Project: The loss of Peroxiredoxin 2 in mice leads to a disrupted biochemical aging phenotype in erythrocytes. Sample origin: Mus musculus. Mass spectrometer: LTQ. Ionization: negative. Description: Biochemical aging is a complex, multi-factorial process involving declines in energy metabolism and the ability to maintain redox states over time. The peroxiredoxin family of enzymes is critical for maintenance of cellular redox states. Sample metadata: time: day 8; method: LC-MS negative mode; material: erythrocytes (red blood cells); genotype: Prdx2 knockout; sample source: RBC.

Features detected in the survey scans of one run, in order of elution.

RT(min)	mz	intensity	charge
2.97	329.7	1.7e3	-
2.98	189.1	4.2e3	-
2.99	326.6	1.4e3	-
3.00	272.5	1.7e3	-
3.00	577.9	1.4e3	-
3.01	273.1	2.0e3	-
3.01	328.3	2.3e3	-
3.01	478.3	1.6e3	-
3.01	373.4	1.4e3	-
3.01	314.6	1.3e3	-
3.02	301.1	2.0e3	-
3.02	614.1	1.3e3	1
3.03	268.2	2.7e3	-
3.04	533.2	1.3e3	-
3.04	342.8	1.4e3	-
3.04	356.5	1.4e3	-
3.04	418.6	1.3e3	-
3.05	603.4	4.8e3	1
3.05	555.9	1.9e3	-
3.05	142.2	1.8e3	-
3.06	350.6	1.7e3	-
3.07	311.1	6.9e3	-
3.07	250.2	1.7e3	-
3.07	310.4	1.6e3	-
3.07	273.0	1.4e3	-
3.07	444.2	1.3e3	-
3.08	144.4	4.9e3	-
3.08	334.5	2.8e3	-
3.08	312.3	2.5e3	-
3.09	228.2	1.2e4	-
3.09	210.1	1.8e3	-
3.09	353.3	1.3e3	-
3.10	385.1	5.6e3	1
3.10	156.4	2.9e3	-
3.10	192.1	1.6e3	-
3.10	440.6	1.5e3	-
3.10	228.9	9.9e3	-
3.10	250.9	3.7e3	-
3.10	439.2	1.7e3	-
3.10	266.4	1.4e3	-
3.10	565.5	1.4e3	-
3.11	330.3	2.7e3	-
3.12	411.4	2.4e3	-
3.12	409.5	1.3e3	-
3.13	327.2	3.5e3	-
3.13	278.1	2.6e3	-
3.13	340.7	1.6e3	-
3.13	462.2	1.3e4	1
3.13	509.0	8.3e3	1
3.13	327.9	7.4e3	-
3.13	303.7	7.2e3	-
3.13	325.8	6.1e3	-
3.13	289.1	5.3e3	-
3.13	507.0	4.9e3	-
3.13	305.0	4.1e3	-
3.13	280.1	3.3e3	-
3.13	773.8	3.1e3	-
3.13	302.2	2.3e3	-
3.14	289.8	1.3e4	1
3.14	305.7	1.2e4	1
3.14	304.7	4.9e3	-
3.14	511.0	4.2e3	1
3.14	775.6	2.2e3	-
3.14	210.3	1.4e3	-
3.15	647.4	4.5e3	1
3.15	363.2	2.4e3	-
3.15	315.1	2.0e3	-
3.15	341.7	1.7e3	-
3.16	385.2	4.6e3	1
3.16	192.2	3.2e3	-
3.16	339.6	2.4e3	-
3.16	409.8	1.6e3	-
3.16	494.0	1.5e3	-
3.16	592.6	1.4e3	-
3.16	331.1	1.5e3	-
3.16	342.1	1.3e3	-
3.17	236.3	1.3e3	-
3.18	325.2	2.8e3	-
3.18	309.3	1.6e3	-
3.19	122.4	1.5e4	-
3.19	462.2	9.2e3	1
3.20	286.7	2.1e3	-
3.21	560.2	1.4e3	-
3.22	316.7	5.2e3	-
3.22	357.3	1.5e3	-
3.22	418.0	1.5e3	-
3.23	326.9	1.9e3	-
3.23	329.3	1.6e3	-
3.24	385.1	2.5e3	-
3.24	692.5	1.9e3	-
3.24	434.4	1.8e3	1
3.24	344.5	1.5e3	-
3.24	467.0	1.5e3	-
3.24	331.4	1.4e3	-
3.25	258.4	1.6e3	-
3.25	363.4	1.9e3	-
3.25	286.9	1.7e3	-
3.26	197.1	7.6e3	-
3.26	220.2	1.6e3	-
3.27	202.3	3.3e3	-
3.27	329.8	2.1e3	-
3.27	291.0	1.8e3	-
3.28	204.2	1.7e3	-
3.28	274.1	1.6e3	-
3.28	301.1	2.2e3	-
3.28	373.5	2.0e3	-
3.28	394.9	1.8e3	-
3.28	266.3	1.7e3	-
3.29	240.0	4.3e3	-
3.29	526.2	1.9e3	-
3.29	362.2	1.5e3	-
3.30	372.9	3.1e3	-
3.30	502.3	2.2e3	-
3.30	206.4	1.8e3	-
3.30	467.8	1.3e3	-
3.30	308.6	1.3e3	-
3.31	313.8	1.7e3	-
3.31	462.7	1.6e3	-
3.31	560.5	1.5e3	-
3.31	307.0	1.3e3	-
3.32	735.6	2.3e3	1
3.32	328.3	2.3e3	-
3.32	416.9	1.5e3	-
3.32	567.6	1.5e3	1
3.32	286.8	2.0e3	-
3.32	505.7	1.8e3	-
3.32	361.0	1.8e3	-
3.32	309.3	1.5e3	-
3.34	350.7	2.0e3	-
3.34	268.2	1.3e3	-
3.35	399.0	1.5e3	-
3.35	473.9	1.4e3	-
3.35	208.1	5.8e3	-
3.35	330.7	3.6e3	1
3.35	504.4	1.5e3	-
3.35	516.6	1.4e3	-
3.35	480.6	1.3e3	-
3.36	252.1	9.4e3	-
3.36	250.3	2.0e3	-
3.36	352.9	1.9e3	-
3.36	260.7	1.6e3	-
3.36	567.7	1.4e3	-
3.36	385.0	1.3e3	-
3.37	142.3	4.8e3	-
3.37	418.6	2.0e3	-
3.37	811.1	1.4e3	-
3.37	601.5	1.4e3	-
3.38	396.1	1.7e3	-
3.38	355.9	1.6e3	-
3.38	424.2	1.7e3	-
3.38	520.7	1.4e3	-
3.39	330.4	2.0e3	-
3.39	400.7	1.9e3	-
3.39	518.0	1.5e3	-
3.39	501.8	1.3e3	-
3.40	312.5	4.8e3	-
3.41	314.3	1.9e3	-
3.41	313.3	3.0e3	-
3.41	404.2	1.4e3	-
3.42	362.7	1.5e3	-
3.43	432.3	6.3e3	1
3.43	327.5	1.6e3	-
3.43	381.2	1.5e3	-
3.43	374.5	1.3e3	-
3.44	356.4	2.2e3	-
3.44	224.1	2.2e3	-
3.44	266.3	1.4e3	-
3.44	525.6	1.4e3	-
3.44	221.1	1.3e3	-
3.44	240.2	3.7e3	-
3.44	418.2	2.4e3	-
3.44	309.3	1.6e3	-
3.44	274.2	1.4e3	-
3.44	459.6	1.3e3	-
3.45	315.2	2.1e3	-
3.45	539.8	1.8e3	-
3.45	350.5	1.8e3	-
3.45	363.3	1.7e3	-
3.45	565.5	1.6e3	-
3.45	340.6	1.4e3	-
3.45	460.2	1.3e3	-
3.46	401.1	1.8e3	-
3.46	466.8	1.7e3	-
3.46	287.0	1.7e3	-
3.46	510.6	1.5e3	-
3.46	370.5	1.4e3	-
3.46	308.3	1.3e3	-
3.46	474.4	1.3e3	-
3.47	174.2	2.4e3	-
3.47	258.9	2.2e3	-
3.47	823.5	1.5e3	1
3.47	450.2	1.5e3	-
3.47	259.7	1.3e3	-
3.48	372.9	2.7e3	-
3.48	400.1	1.3e3	-
3.48	476.6	1.3e3	-
3.49	192.1	2.1e3	-
3.49	326.5	1.9e3	-
3.49	481.8	1.6e3	1
3.49	329.8	1.4e3	-
